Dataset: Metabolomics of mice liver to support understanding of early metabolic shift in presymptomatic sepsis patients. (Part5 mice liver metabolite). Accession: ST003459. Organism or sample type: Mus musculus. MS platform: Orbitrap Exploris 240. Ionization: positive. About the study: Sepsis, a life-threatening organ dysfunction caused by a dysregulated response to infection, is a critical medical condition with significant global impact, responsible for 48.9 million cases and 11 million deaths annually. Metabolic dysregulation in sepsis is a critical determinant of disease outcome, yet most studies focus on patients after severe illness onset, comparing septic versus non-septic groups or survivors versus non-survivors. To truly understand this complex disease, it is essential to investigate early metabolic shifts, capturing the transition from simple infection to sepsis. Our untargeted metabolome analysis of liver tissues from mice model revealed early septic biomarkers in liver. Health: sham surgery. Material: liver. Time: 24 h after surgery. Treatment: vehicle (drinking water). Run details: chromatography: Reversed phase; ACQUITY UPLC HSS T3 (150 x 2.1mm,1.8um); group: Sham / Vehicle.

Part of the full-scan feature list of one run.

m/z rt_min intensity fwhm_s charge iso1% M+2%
304.162 1.54 2.1e5 3 - - -
205.082 1.54 2.0e5 4 - - -
173.092 1.54 1.9e5 2 - - -
87.055 1.54 1.8e5 2 - - -
184.073 1.54 1.8e5 12 - - -
177.956 1.54 1.8e5 23 - - -
201.087 1.55 1.6e6 2 - - -
276.119 1.55 1.2e6 3 - - -
249.108 1.55 1.1e6 3 - - -
306.129 1.55 5.7e5 3 - - -
298.151 1.55 5.1e5 3 - - -
148.060 1.55 4.1e5 3 - - -
210.061 1.57 1.6e6 3 1 7 -
215.016 1.57 3.6e5 3 1 7 -
277.089 1.57 2.4e5 3 - - -
244.129 1.57 2.0e5 3 - - -
134.118 1.59 1.2e6 3 1 5 -
193.064 1.59 4.6e5 3 - - -
186.106 1.60 1.8e6 3 1 7 -
292.018 1.60 2.9e5 4 - - -
521.106 1.60 2.3e5 3 - - -
277.103 1.61 1.1e6 3 1 12 -
259.092 1.61 8.5e5 3 1 10 -
144.066 1.64 1.6e6 3 1 6 -
116.107 1.64 2.8e5 3 - - -
217.118 1.65 3.4e5 4 1 11 4
175.108 1.65 2.0e5 4 - - -
251.070 1.68 2.2e5 4 - - -
80.049 1.69 4.2e5 11 - - -
188.115 1.69 1.7e5 4 2 15 -
74.096 1.70 9.3e5 2 1 7 -
264.873 1.71 2.2e5 13 - - -
263.889 1.71 1.8e5 13 - - -
117.959 1.73 1.5e6 15 - - -
89.964 1.73 6.3e5 15 1 3 -
248.113 1.73 6.3e5 4 1 10 -
248.160 1.73 4.4e5 4 1 10 -
189.123 1.73 3.1e5 4 1 9 -
73.969 1.73 2.4e5 11 - - -
141.066 1.73 2.2e5 4 - - -
198.087 1.76 1.5e6 3 1 9 -
80.049 1.76 8.2e5 4 - - -
281.107 1.76 3.5e5 3 - - -
232.129 1.78 9.7e5 4 1 10 -
187.108 1.78 8.3e5 4 1 8 -
317.193 1.78 3.3e5 4 - - -
147.076 1.78 1.8e5 3 - - -
140.070 1.79 2.2e5 3 - - -
360.224 1.80 7.6e5 4 1 16 -
73.969 1.81 3.1e5 23 - - -
253.129 1.82 5.7e5 3 1 11 -
218.011 1.82 5.4e5 3 - - -
289.085 1.82 2.6e5 2 - - -
389.104 1.84 5.4e5 3 - - -
363.151 1.84 3.5e5 3 1 18 -
177.087 1.85 1.6e6 3 1 8 -
323.211 1.85 2.9e5 2 - - -
274.661 1.85 2.1e5 2 - - -
144.048 1.87 1.2e6 3 - - -
222.112 1.87 1.1e6 6 1 13 -
104.071 1.87 5.6e5 3 - - -
287.117 1.87 3.4e5 3 - - -
132.958 1.87 2.7e5 42 - - -
260.172 1.87 2.0e5 5 - - -
69.045 1.88 3.4e5 7 - - -
289.187 1.88 3.2e5 3 1 13 -
140.143 1.88 2.3e5 3 - - -
256.275 1.89 4.4e5 3 - - -
74.096 1.89 2.9e5 5 - - -
255.145 1.89 2.8e5 3 - - -
207.098 1.89 2.5e5 3 - - -
245.113 1.89 2.3e5 3 - - -
245.161 1.89 2.2e5 2 - - -
246.156 1.90 1.6e6 3 1 9 -
134.081 1.90 5.9e5 3 - - -
241.130 1.90 3.5e5 3 - - -
74.060 1.90 2.0e5 140 - - -
284.126 1.90 1.9e5 3 - - -
84.044 1.93 1.2e6 3 1 5 -
130.086 1.94 5.7e5 3 1 6 -
195.086 1.96 9.8e5 3 1 7 -
127.039 1.96 7.7e5 3 1 9 -
295.011 1.96 6.0e5 3 1 11 13
173.092 1.96 6.0e5 3 1 8 -
233.042 1.96 5.6e5 3 1 6 7
246.181 1.96 5.3e5 3 - - -
97.028 1.96 4.9e5 3 - - -
276.155 1.96 2.8e5 3 - - -
69.034 1.96 2.0e5 3 - - -
238.109 1.96 2.0e5 3 - - -
333.213 1.97 1.8e5 3 - - -
272.172 1.99 2.3e5 4 - - -
69.045 2.03 3.5e5 6 - - -
189.087 2.06 1.1e6 4 1 8 -
130.050 2.06 4.5e5 4 1 8 -
144.066 2.07 1.2e6 4 1 6 -
172.060 2.07 6.3e5 4 1 8 -
84.044 2.07 5.0e5 9 - - -
211.069 2.07 3.5e5 4 1 7 -
251.070 2.07 3.2e5 4 1 8 -
102.055 2.07 1.8e5 4 - - -
184.097 2.08 1.2e6 4 1 10 -
190.964 2.09 1.4e6 4 1 3 4
144.958 2.09 3.5e5 4 - - -
162.969 2.09 3.4e5 4 - - -
189.073 2.09 2.3e5 17 - - -
234.990 2.09 2.1e5 4 - - -
308.899 2.09 2.1e5 6 1 10 9
233.113 2.10 1.4e6 3 1 9 1
210.089 2.10 3.4e5 4 - - -
164.071 2.11 2.2e5 4 1 11 -
264.101 2.13 3.4e5 4 - - -
101.060 2.15 4.7e5 3 1 5 -
176.984 2.15 4.1e5 4 - - -
230.113 2.16 3.7e5 4 1 12 -
189.123 2.18 2.5e5 4 - - -
117.959 2.20 1.3e6 29 - - -
89.964 2.20 5.8e5 27 - - -
140.082 2.20 2.5e5 4 - - -
346.208 2.20 2.0e5 4 1 18 -
201.123 2.20 1.8e5 4 1 9 -
246.156 2.23 7.0e5 5 1 8 -
158.118 2.29 1.9e6 5 1 9 -
102.055 2.33 1.7e5 5 - - -
104.053 2.34 1.4e6 4 1 4 4
249.983 2.34 2.4e5 4 - - -
333.188 2.36 5.2e5 5 1 13 -
237.090 2.40 2.7e5 4 1 9 -
274.187 2.41 7.2e5 5 1 10 -
260.160 2.44 2.5e5 5 1 11 -
117.070 2.45 6.8e5 3 1 9 -
118.078 2.45 6.5e5 3 1 9 -
119.085 2.45 4.9e5 4 1 9 -
105.070 2.45 2.8e5 3 - - -
120.093 2.45 2.0e5 3 - - -
117.959 2.47 1.6e6 36 - - -
141.066 2.47 8.2e5 4 1 7 -
73.969 2.47 3.2e5 20 - - -
308.091 2.48 1.1e6 4 1 10 3
161.092 2.48 9.1e5 4 1 8 -
260.197 2.48 9.0e5 4 1 13 -
90.055 2.48 1.9e5 5 - - -
80.049 2.50 4.8e5 6 - - -
219.098 2.54 1.7e5 4 - - -
276.167 2.55 9.2e5 4 1 10 -
191.103 2.59 4.5e5 4 1 7 -
120.066 2.59 2.1e5 4 - - -
200.103 2.60 9.3e5 4 1 9 1
201.087 2.60 7.4e5 5 1 8 -
218.114 2.61 1.0e6 5 1 9 -
84.044 2.63 1.6e6 4 1 4 -
178.086 2.63 1.2e6 4 1 12 -
196.097 2.63 7.1e5 5 1 12 -
73.969 2.63 2.8e5 70 - - -
229.975 2.63 1.9e5 4 - - -
306.159 2.66 7.3e5 5 1 11 4
269.161 2.66 3.5e5 4 1 13 -
172.097 2.67 2.0e5 4 1 11 -
117.070 2.69 6.2e5 3 - - -
260.197 2.72 1.9e6 4 1 12 1
269.161 2.77 6.9e5 4 1 13 -
89.964 2.79 7.2e5 15 - - -
309.138 2.81 2.8e5 5 1 16 -
146.092 2.83 7.6e5 4 1 5 -
187.058 2.85 1.4e6 5 1 7 -
133.050 2.85 1.1e6 5 1 6 -
150.076 2.85 8.5e5 5 1 5 -
115.039 2.85 3.3e5 5 1 7 -
85.028 2.85 2.6e5 5 1 4 -
73.028 2.85 1.8e5 5 - - -
248.124 2.86 1.4e6 4 1 9 1
118.078 2.87 7.0e5 3 1 9 -
117.070 2.87 7.0e5 3 1 9 -
120.093 2.87 2.2e5 3 - - -
135.969 2.94 4.4e5 123 - - -
117.959 2.95 1.5e6 10 1 3 -
89.964 2.95 7.7e5 13 - - -
265.085 2.96 2.3e5 5 1 11 -
118.078 2.97 5.9e5 4 1 9 -
117.070 2.97 5.8e5 4 1 11 -
80.049 2.97 5.0e5 27 - - -
105.070 2.97 2.7e5 4 - - -
120.093 2.97 1.9e5 4 - - -
166.086 3.01 5.8e5 5 - - -
247.129 3.05 1.6e6 5 1 11 1
118.078 3.05 5.9e5 4 1 10 -
119.086 3.05 4.1e5 4 1 10 -
120.093 3.05 1.7e5 4 1 9 -
117.959 3.06 1.5e6 3 - - -
72.081 3.08 3.0e5 5 1 5 -
212.113 3.16 6.1e5 5 1 7 -
163.060 3.16 3.9e5 5 1 7 -
217.068 3.16 2.9e5 5 1 7 -
117.070 3.19 5.7e5 4 1 9 -
118.078 3.19 5.5e5 4 - - -
119.086 3.19 3.9e5 4 - - -
105.070 3.19 2.5e5 4 1 11 -
120.093 3.19 2.0e5 4 - - -
263.889 3.20 2.5e5 120 - - -
176.972 3.20 2.2e5 143 - - -
